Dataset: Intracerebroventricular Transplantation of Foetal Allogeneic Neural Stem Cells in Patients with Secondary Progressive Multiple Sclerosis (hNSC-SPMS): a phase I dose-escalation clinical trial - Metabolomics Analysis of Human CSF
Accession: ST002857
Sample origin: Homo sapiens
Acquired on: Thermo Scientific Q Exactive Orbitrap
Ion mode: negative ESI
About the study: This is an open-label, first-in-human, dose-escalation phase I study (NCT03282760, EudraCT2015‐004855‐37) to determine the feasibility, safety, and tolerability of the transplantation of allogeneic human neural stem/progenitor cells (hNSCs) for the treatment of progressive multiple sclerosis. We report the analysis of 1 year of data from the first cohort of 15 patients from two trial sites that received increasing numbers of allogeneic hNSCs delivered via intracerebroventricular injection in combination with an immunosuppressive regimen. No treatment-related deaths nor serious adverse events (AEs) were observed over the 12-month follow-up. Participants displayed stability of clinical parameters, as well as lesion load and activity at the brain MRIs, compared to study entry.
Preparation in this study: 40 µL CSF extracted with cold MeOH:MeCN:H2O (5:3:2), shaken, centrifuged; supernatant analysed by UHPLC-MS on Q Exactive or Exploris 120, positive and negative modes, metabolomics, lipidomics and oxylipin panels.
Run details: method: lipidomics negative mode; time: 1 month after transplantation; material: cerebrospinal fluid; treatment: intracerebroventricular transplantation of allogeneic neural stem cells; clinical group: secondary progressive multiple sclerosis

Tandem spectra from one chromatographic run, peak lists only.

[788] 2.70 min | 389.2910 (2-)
59.0124 100.0
149.0087 3.3
165.0396 3.3
208.9757 23.8
266.9636 7.6
282.9953 44.4
299.0264 70.8
301.0039 6.1
373.0476 3.8

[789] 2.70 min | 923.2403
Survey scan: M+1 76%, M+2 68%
89.0414 42.8
281.0165 16.6
282.9946 7.5
299.0264 11.1
339.0041 8.7
355.0353 5.5
371.0661 100.0
389.0739 3.5
445.0852 11.8
461.1158 33.2

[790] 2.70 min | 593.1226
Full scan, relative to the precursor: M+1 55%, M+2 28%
89.0414 100.0
97.0171 12.4
131.9184 13.0
137.1266 14.3
340.9837 25.6
431.0353 20.9
549.0889 19.0
593.1210 42.3

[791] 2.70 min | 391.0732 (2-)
55.1802 4.7
59.0124 39.6
60.0159 6.7
70.2942 5.3
91.2897 5.6
103.7860 5.0
107.3229 4.9
122.5593 5.1
127.3123 6.1
152.7289 5.1
208.9759 12.1
210.9732 15.0
282.9957 17.2
283.9951 5.9
284.9927 59.7
299.0261 18.5
300.0259 12.4
301.0247 100.0

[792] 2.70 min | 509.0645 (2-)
59.0125 11.6
89.0415 53.7
89.5714 8.6
188.7495 9.4
242.3127 8.8
268.9433 26.5
283.0154 11.5
342.9631 28.9
358.9934 18.9
371.0681 12.5
372.0660 13.7
373.0635 82.9
377.0042 11.6
409.5421 10.2
418.9603 100.0
447.0821 15.7
449.0432 80.7
463.1162 17.4

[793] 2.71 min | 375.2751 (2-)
70.5457 25.8
71.7772 27.8
89.0414 32.9
91.0207 75.5
98.8732 25.6
103.0479 29.2
282.9959 45.0
284.9942 100.0
307.6985 29.6
359.0135 64.6

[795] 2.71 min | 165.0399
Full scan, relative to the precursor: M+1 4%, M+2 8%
74.9893 6.9
91.0207 3.9
93.0000 5.9
149.0085 100.0
165.0400 15.8

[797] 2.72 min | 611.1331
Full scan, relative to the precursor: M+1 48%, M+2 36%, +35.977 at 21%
60.8969 3.8
89.0414 39.6
135.1524 3.4
282.9948 12.7
340.9829 92.2
342.9611 8.1
398.9701 11.7
415.0036 18.1
431.0324 42.3
449.0458 10.1
505.0508 5.6
521.0835 100.0
559.7122 4.1
576.2056 4.1

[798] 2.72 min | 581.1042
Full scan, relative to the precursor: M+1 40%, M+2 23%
59.0124 10.8
89.0414 35.2
91.0208 18.8
158.1229 5.8
165.0405 7.7
223.0274 28.7
282.9956 15.2
311.7243 6.5
328.3158 5.6
340.9831 71.9
342.9608 7.7
398.9691 7.8
415.0005 16.7
431.0329 36.4
449.0424 10.6
491.0031 27.7
521.0840 100.0
559.3446 5.7

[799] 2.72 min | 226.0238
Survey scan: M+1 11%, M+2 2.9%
59.0019 0.7
66.0990 0.8
74.9893 1.8
76.9862 1.6
91.0842 0.8
92.9997 2.0
93.9991 0.9
94.9965 1.9
150.0088 1.2
151.0051 1.7
209.9752 1.7
209.9941 1.6
226.0259 100.0

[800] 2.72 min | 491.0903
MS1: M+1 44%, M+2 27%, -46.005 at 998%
62.9967 10.9
268.9438 51.0
309.2315 13.9
310.9867 13.4
340.9833 18.3
342.9621 88.2
358.9954 48.0
377.0055 25.8
401.0393 34.0
433.0081 15.5
449.0440 100.0
461.8062 13.4
491.0907 50.8

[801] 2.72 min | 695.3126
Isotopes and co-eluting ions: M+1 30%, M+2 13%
59.0124 100.0
78.9576 7.4
83.0236 58.5
90.9482 8.0
191.8950 9.0
211.2492 9.4
486.7034 10.7
695.3130 22.8

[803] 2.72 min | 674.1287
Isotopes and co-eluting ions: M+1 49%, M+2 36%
61.9869 100.0
361.2044 6.0
493.0016 11.5
493.9981 36.7
622.8279 6.6

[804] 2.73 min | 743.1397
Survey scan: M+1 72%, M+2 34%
52.9338 24.9
74.9113 28.5
89.0414 99.5
117.0966 33.8
490.9992 100.0

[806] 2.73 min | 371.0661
89.0414 100.0
149.0085 16.3
223.0279 36.6
281.0167 8.8
311.1013 3.0
339.0031 5.8
371.0656 10.5

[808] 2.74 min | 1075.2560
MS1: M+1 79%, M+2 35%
275.3295 24.6
340.9838 41.7
521.0867 100.0
522.0838 83.3
523.0830 81.0
757.7184 22.8
945.5475 27.0
958.3448 24.1
976.3408 24.9

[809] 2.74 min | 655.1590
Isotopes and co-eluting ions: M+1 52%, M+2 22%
66.9035 21.7
91.0206 100.0
145.0928 19.9
146.0687 19.3
149.0088 28.4
165.0400 53.4
212.8795 19.6
280.9297 22.7
437.8754 26.4

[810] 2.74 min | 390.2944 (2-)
59.0124 100.0
60.0158 7.8
92.1588 5.5
149.0090 8.0
151.0056 4.0
167.0370 3.5
201.9289 3.1
208.9762 13.1
209.9753 18.3
267.9643 6.7
282.9941 17.5
283.9959 46.9
299.0265 19.9
300.0272 65.0
301.0259 3.5
302.0069 6.4
318.0367 3.5
374.0433 3.9

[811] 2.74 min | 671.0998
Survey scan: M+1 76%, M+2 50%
491.0002 100.0

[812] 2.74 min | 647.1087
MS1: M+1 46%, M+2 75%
65.0811 22.5
72.9251 20.5
104.8787 23.5
135.8467 21.2
188.9752 23.4
192.8714 22.1
259.8210 20.8
263.2333 22.0
340.9843 49.1
351.1733 26.9
521.0831 100.0
521.1691 22.6

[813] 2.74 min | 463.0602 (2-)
89.0414 88.8
90.0400 4.7
90.0451 3.8
91.0383 13.3
281.0158 10.7
282.0169 6.2
283.0145 18.6
284.9924 4.6
341.0016 15.6
357.0341 7.1
371.0654 19.3
372.0668 13.5
373.0642 100.0
447.0842 11.5

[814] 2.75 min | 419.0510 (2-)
59.0124 56.1
175.8499 13.7
268.9414 32.3
270.9219 17.6
286.9547 25.6
304.9655 37.0
342.9624 16.1
349.6964 15.7
377.0036 100.0

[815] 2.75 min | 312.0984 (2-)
74.9894 10.4
89.0414 29.6
90.0410 7.6
91.0207 100.0
93.0001 16.7
222.0497 10.3
224.0274 4.0
280.0371 10.8
312.1005 49.5

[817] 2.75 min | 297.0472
74.9894 2.9
149.0085 60.3
223.0279 2.3
264.9846 38.8
281.0160 25.2
282.9958 4.8
297.0472 100.0

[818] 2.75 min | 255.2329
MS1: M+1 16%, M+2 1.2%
255.2329 100.0

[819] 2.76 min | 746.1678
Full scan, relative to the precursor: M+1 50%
61.9870 100.0
63.9405 15.1
68.3023 10.6
76.5262 12.7
83.3822 13.9
204.9254 15.5
229.5661 12.7

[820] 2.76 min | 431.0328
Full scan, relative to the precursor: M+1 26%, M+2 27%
69.8801 11.6
89.0414 51.9
282.9949 100.0
299.0282 57.4
340.9823 24.4
341.0746 21.1
398.9698 30.8
431.0325 39.9

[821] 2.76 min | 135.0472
74.9893 15.0
92.9999 100.0

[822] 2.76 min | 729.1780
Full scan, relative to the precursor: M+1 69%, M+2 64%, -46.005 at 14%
55.0691 13.0
91.0208 60.4
103.1182 14.8
148.8466 16.3
149.0089 49.5
165.0401 100.0
223.0279 43.9
303.3743 17.5

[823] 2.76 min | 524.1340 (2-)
59.0124 28.3
61.9870 29.9
89.0414 100.0
90.0406 12.9
91.0384 19.0
284.9933 22.0
340.9844 13.5
341.9837 36.4
342.9824 72.9
343.9824 85.3
373.0661 19.0
374.0663 29.6
401.9683 19.4
417.9982 32.4
433.0304 17.6
434.0329 71.3
452.0298 12.3
508.0532 22.3

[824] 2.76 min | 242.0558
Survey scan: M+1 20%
91.0208 4.6
224.0288 10.8
225.0249 8.9
226.0258 100.0

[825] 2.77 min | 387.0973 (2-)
74.9893 8.8
89.0415 4.2
91.0209 5.2
93.0000 10.6
149.0085 100.0
165.0399 99.6

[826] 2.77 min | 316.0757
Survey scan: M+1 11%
74.9893 13.5
76.9861 5.4
91.0207 100.0
92.0198 33.9
93.0000 16.1
93.0175 36.1
93.0242 5.2
93.9995 7.9
94.0203 3.1
94.9968 8.5
300.0473 3.4

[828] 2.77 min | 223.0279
59.9657 0.6
74.9893 4.2
93.0000 1.9
149.0085 3.5
206.9964 2.6
223.0280 100.0

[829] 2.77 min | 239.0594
74.9893 3.2
91.0207 10.5
223.0280 100.0

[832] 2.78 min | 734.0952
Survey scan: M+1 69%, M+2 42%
61.9869 100.0
62.0370 6.5
265.1314 7.9
374.2784 8.1
482.8771 9.7

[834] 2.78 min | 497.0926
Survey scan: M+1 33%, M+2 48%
167.1299 73.8
244.2820 100.0
254.2558 88.4
316.0922 94.3

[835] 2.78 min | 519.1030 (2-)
53.3672 7.3
57.1831 5.4
89.0414 100.0
91.0104 7.1
92.1530 11.1
92.5697 6.9
112.8426 7.3
193.7438 9.2
193.7661 7.9
357.0140 91.8

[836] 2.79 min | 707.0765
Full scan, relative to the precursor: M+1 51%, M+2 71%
60.9722 15.4
87.0938 14.8
137.9794 14.9
219.9007 18.7
230.0780 16.1
491.0030 100.0

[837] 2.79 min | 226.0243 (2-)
67.0365 0.8
73.6021 0.8
74.9893 2.4
75.9885 0.7
76.9861 1.1
92.9997 2.3
93.9994 1.1
94.9968 1.8
114.6473 0.8
145.3172 0.9
147.0194 0.7
150.0084 1.4
151.0049 1.1
197.0974 0.8
209.9752 1.3
209.9943 3.4
226.0260 100.0
244.0381 2.3

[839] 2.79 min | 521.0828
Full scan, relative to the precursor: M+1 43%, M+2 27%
59.0124 32.5
89.0414 78.8
268.9426 4.8
281.0164 11.8
282.9948 23.5
299.0258 10.9
339.0024 7.6
340.9828 100.0
342.9622 8.3
371.0663 62.5
398.9690 11.7
415.0023 21.6
431.0331 44.5
445.0875 7.4
449.0421 4.4
461.1171 6.5
505.0509 8.8
521.0829 59.6

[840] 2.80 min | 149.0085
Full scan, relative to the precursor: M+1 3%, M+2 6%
74.9893 7.3
93.0001 5.6
149.0085 100.0

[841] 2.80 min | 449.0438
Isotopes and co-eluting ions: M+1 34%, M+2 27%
52.9712 5.8
89.0416 25.3
120.0945 6.5
188.1386 6.3
219.0198 7.9
225.0076 8.5
252.9840 6.7
268.9429 88.3
340.9841 12.5
342.9613 100.0
358.9903 57.6
360.9716 7.3
377.0045 25.7
449.0416 99.0

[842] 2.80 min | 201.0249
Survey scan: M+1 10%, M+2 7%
59.0124 100.0
157.0349 4.4
159.0142 6.3
201.0250 9.5

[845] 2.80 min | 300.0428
143.0585 7.4
149.0087 7.2
209.9757 12.7
267.9853 16.1
283.9943 100.0
300.0472 28.8

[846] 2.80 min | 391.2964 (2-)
59.0124 22.4
60.0158 3.6
61.0166 3.8
208.9760 17.9
209.9756 5.3
210.9726 20.4
268.9627 8.9
282.9937 17.6
283.9966 10.2
284.9929 67.7
299.0274 24.4
300.0270 11.3
301.0244 100.0
303.0025 5.9
319.0344 4.2
336.8363 3.3
362.6217 3.2
375.0436 5.0

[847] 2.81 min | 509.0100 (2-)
60.3088 5.4
89.0414 65.4
90.0409 9.1
91.0384 8.8
92.1537 7.6
171.8208 5.6
271.9919 5.4
283.0144 12.8
284.9930 8.1
341.0015 6.1
358.9955 7.5
371.0655 18.8
372.0670 20.1
373.0638 80.4
418.9602 100.0
447.0859 11.0
449.0431 8.4
463.1110 9.8

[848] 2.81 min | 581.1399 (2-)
59.0123 19.1
64.0139 9.3
89.0415 30.4
91.0207 14.8
120.6264 10.5
220.8621 9.9
223.0282 30.1
282.9946 24.5
299.0273 21.6
314.1355 12.0
340.9833 74.3
405.8795 11.0
411.9535 13.1
415.0005 21.8
431.0353 34.4
490.9984 100.0
521.0835 93.0
593.7305 10.3

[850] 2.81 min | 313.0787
74.9893 14.8
91.0207 100.0
92.9999 10.7

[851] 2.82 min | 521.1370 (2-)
59.0124 37.0
89.0414 89.0
266.9640 5.7
281.0158 14.7
282.9953 27.5
299.0273 13.7
339.0038 8.2
340.9829 100.0
342.9612 12.5
355.0336 5.3
371.0662 79.0
398.9709 17.8
415.0010 28.4
431.0323 41.4
445.0834 5.2
449.0416 5.6
461.1165 7.2
505.0524 8.0

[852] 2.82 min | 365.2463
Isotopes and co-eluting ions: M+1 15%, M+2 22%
249.0270 33.1
280.8445 36.8
283.2640 100.0
318.1868 36.6

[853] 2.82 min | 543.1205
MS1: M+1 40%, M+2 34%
72.0766 10.7
89.0416 48.8
95.1294 12.1
209.1146 13.6
240.8161 11.5
281.0162 28.8
371.0665 100.0
461.1176 16.1

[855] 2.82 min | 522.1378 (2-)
59.0124 43.8
89.0414 87.6
90.0409 14.0
281.0151 7.8
282.0169 10.7
282.9948 15.6
283.9963 15.3
300.0274 12.7
340.9836 45.5
341.9829 100.0
343.9608 8.9
371.0662 21.3
372.0672 70.6
399.9715 16.3
416.0029 24.2
432.0333 51.4
446.0875 11.1
462.1169 12.7

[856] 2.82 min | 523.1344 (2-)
59.0124 54.8
89.0414 100.0
91.0383 14.1
149.0080 9.8
284.9938 24.1
340.9805 31.3
341.9841 24.7
342.9832 83.9
344.9589 8.4
372.0671 12.1
373.0640 76.3
400.9688 11.5
416.9990 28.7
433.0294 60.7
447.0823 8.9
451.0250 17.0
463.1179 11.6
507.0510 11.9

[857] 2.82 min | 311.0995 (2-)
66.3424 4.2
73.7150 4.1
79.2710 4.7
89.0414 76.9
89.2493 4.0
90.2066 3.8
96.8577 4.6
110.4359 4.6
149.0089 10.0
177.5702 4.6
195.4118 4.2
196.1491 5.4
221.0494 22.2
223.0280 11.3
279.0359 28.3
297.0460 4.5
306.6621 4.5
311.0993 100.0

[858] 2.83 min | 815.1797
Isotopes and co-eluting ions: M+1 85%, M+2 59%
89.0415 79.7
91.8953 17.6
420.4254 18.3
461.3428 18.3
490.9975 100.0
567.7970 17.9

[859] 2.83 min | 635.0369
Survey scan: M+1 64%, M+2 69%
86.1210 6.6
301.2301 6.7
302.0499 6.5
418.9602 100.0
578.9963 7.6
608.9062 7.7

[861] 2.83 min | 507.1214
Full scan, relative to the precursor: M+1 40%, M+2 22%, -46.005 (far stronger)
89.0414 49.1
281.0159 19.8
282.9962 8.1
299.0278 7.1
339.0036 11.1
355.0344 5.2
371.0663 100.0
416.9843 3.3
445.0873 10.1
461.1165 16.4

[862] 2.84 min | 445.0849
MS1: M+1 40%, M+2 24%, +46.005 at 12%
89.0414 100.0
282.9950 14.5
339.0025 9.3
355.0348 39.1
357.0143 6.4
445.0851 45.0

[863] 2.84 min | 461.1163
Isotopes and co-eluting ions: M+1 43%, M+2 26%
89.0414 88.1
223.0285 3.5
281.0158 26.9
282.9949 7.7
339.0031 17.7
355.0345 7.1
371.0661 100.0
445.0845 10.4

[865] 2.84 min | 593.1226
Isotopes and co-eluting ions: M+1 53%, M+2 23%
54.0065 3.7
89.0414 100.0
109.0512 4.5
163.0608 8.2
340.9442 7.5
340.9806 29.4
396.9998 5.2
415.0000 8.4
428.0887 4.8
431.0338 9.7
502.1674 5.0
593.1249 39.9

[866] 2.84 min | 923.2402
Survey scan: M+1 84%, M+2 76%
89.0414 43.4
281.0160 17.4
282.9958 7.6
299.0264 13.9
339.0036 10.9
355.0337 5.6
371.0661 100.0
445.0836 10.2
461.1163 32.2

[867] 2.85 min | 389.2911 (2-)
59.0124 62.9
149.0085 5.9
208.9760 34.5
266.9641 7.7
282.9953 61.1
299.0266 100.0
301.0062 9.0
373.0478 4.8

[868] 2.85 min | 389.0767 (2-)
59.0124 69.2
149.0087 8.1
165.0400 6.0
208.9760 37.3
266.9641 11.5
282.9954 66.6
299.0267 100.0
301.0060 9.4
317.0379 3.1
373.0462 6.2

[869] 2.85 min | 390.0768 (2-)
59.0124 63.1
60.0158 4.1
149.0087 3.7
208.9762 17.1
209.9762 21.9
267.9648 6.4
282.9954 24.5
283.9955 56.2
299.0266 27.4
300.0270 100.0
302.0073 8.4
318.0364 3.6
374.0458 6.2

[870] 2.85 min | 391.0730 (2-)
59.0125 17.9
159.1936 3.1
208.9750 17.8
209.9758 4.3
210.9730 24.6
268.9637 7.5
282.9950 10.4
283.9969 8.4
284.9931 65.1
299.0278 22.7
300.0274 12.5
301.0245 100.0
303.0051 8.3
308.4024 3.1
375.0441 5.2

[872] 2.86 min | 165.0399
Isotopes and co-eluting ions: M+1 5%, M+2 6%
74.9893 7.5
91.0206 4.2
92.9999 5.3
149.0085 100.0
165.0399 16.2

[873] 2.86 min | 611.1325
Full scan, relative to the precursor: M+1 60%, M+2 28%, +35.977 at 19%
89.0415 29.9
113.8803 5.9
119.9527 5.4
282.9949 15.4
340.9831 70.4
398.9725 6.5
415.0033 15.8
431.0339 31.7
491.7552 7.3
521.0841 100.0

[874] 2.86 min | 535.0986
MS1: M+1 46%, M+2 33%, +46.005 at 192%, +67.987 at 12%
58.0498 7.1
87.8880 7.8
89.0413 100.0
355.0363 26.9
445.0870 30.8
535.0986 26.2

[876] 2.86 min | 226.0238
58.2789 2.3
86.3716 2.3
92.1528 3.1
94.3495 2.3
94.9158 2.0
99.5321 2.2
106.4024 2.5
111.5185 2.3
150.0084 5.8
226.0259 100.0

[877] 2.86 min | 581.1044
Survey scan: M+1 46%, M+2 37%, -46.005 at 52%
59.0123 17.9
63.9382 6.0
89.0415 23.1
117.0542 7.2
131.0958 7.3
237.9111 7.6
282.9967 18.8
299.0261 35.1
340.9818 40.0
342.9626 11.6
370.6645 7.3
415.0031 10.4
431.0327 26.7
491.0009 100.0
521.0829 63.9

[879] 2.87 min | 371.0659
89.0414 100.0
149.0086 3.1
223.0280 12.5
264.9851 3.5
281.0157 16.1
282.9948 3.1
339.0034 9.9
371.0657 13.6

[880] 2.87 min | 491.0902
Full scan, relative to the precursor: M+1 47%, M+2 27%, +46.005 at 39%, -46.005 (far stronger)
53.9844 25.3
56.9368 26.6
71.9608 24.0
119.8782 29.6
230.9737 33.1
268.9442 58.7
342.9610 92.7
358.9932 63.2
449.0439 100.0
491.0959 58.4

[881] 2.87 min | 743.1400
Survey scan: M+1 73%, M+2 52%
89.0414 67.8
177.1753 4.8
323.3423 4.8
326.8996 4.5
366.6835 4.9
391.7790 5.2
400.9450 5.4
490.9293 6.9
491.0004 100.0
499.7395 4.6
563.0392 16.0
565.0195 9.4
653.0917 34.1
